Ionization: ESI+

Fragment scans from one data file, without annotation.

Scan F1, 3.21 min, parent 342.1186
342.1187 100

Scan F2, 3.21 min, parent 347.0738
347.0738 100

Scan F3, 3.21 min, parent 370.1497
366.1551 5
370.1497 100

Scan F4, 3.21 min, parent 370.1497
72.0058 88
147.0430 100
208.0715 89
225.8420 79

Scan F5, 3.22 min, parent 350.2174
350.2173 100

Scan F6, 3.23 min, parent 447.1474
447.1473 100

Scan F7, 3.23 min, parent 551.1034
551.1035 100

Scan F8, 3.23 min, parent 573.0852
573.0850 100

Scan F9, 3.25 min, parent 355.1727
355.1727 100

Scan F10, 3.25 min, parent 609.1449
609.1450 100

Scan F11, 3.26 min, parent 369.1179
369.1179 100

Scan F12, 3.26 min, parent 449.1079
449.1078 100

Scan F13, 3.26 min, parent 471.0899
471.0898 100

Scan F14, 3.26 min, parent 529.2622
529.2619 100

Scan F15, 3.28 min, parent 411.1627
411.1628 100

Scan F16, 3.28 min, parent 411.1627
59.0418 2
162.1254 2
183.2316 2
285.8214 2
411.1585 100

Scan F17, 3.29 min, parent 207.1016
207.1016 100

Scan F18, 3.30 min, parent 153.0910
151.0966 2
153.0911 100

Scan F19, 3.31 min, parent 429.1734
429.1733 100

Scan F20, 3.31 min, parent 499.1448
499.1448 100

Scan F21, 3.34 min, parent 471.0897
471.0898 100

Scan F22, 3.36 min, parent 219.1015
217.1071 3
219.1015 100

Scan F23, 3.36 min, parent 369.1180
369.1180 100

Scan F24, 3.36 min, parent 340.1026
340.1026 100

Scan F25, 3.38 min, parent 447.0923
447.0923 100

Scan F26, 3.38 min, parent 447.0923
271.0601 100
447.0923 9

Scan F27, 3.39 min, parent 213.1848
213.1848 100

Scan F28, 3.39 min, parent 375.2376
375.2376 100

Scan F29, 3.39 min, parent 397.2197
397.2196 100

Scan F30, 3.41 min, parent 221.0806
221.0806 100

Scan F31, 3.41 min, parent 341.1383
341.1383 100

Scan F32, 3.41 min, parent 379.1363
379.1363 100

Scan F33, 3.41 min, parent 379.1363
59.9119 1
84.0500 1
116.1148 1
185.0419 2
217.0848 2
260.1197 1
379.1365 100

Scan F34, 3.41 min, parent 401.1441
401.1442 100

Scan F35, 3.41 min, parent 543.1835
543.1835 100

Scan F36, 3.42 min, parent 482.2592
482.2592 100

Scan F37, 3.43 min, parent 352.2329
352.2329 100

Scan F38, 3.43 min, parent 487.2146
486.2184 2
487.2149 100

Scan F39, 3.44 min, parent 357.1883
357.1884 100

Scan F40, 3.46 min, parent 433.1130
433.1132 100

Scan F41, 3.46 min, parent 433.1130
271.0600 100

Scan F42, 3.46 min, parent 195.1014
195.1013 100

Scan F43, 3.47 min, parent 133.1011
133.1010 100

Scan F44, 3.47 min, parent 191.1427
191.1426 100

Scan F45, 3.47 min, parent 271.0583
271.0579 100

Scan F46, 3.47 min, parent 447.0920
447.0917 100

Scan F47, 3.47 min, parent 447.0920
271.0597 100
447.0916 10

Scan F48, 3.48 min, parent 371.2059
371.2056 100

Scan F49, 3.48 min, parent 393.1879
393.1876 100

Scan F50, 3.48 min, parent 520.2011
520.2010 100

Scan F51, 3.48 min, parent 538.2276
538.2272 100

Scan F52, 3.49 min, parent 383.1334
379.1376 15
383.1332 100

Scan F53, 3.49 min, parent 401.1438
401.1438 100

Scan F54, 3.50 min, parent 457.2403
457.2401 100

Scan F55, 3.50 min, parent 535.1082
535.1079 100

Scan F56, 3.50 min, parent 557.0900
557.0897 100

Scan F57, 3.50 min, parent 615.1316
615.1315 100

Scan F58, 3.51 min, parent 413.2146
413.2145 100

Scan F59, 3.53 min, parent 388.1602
388.1602 100

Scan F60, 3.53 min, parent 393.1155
393.1155 100
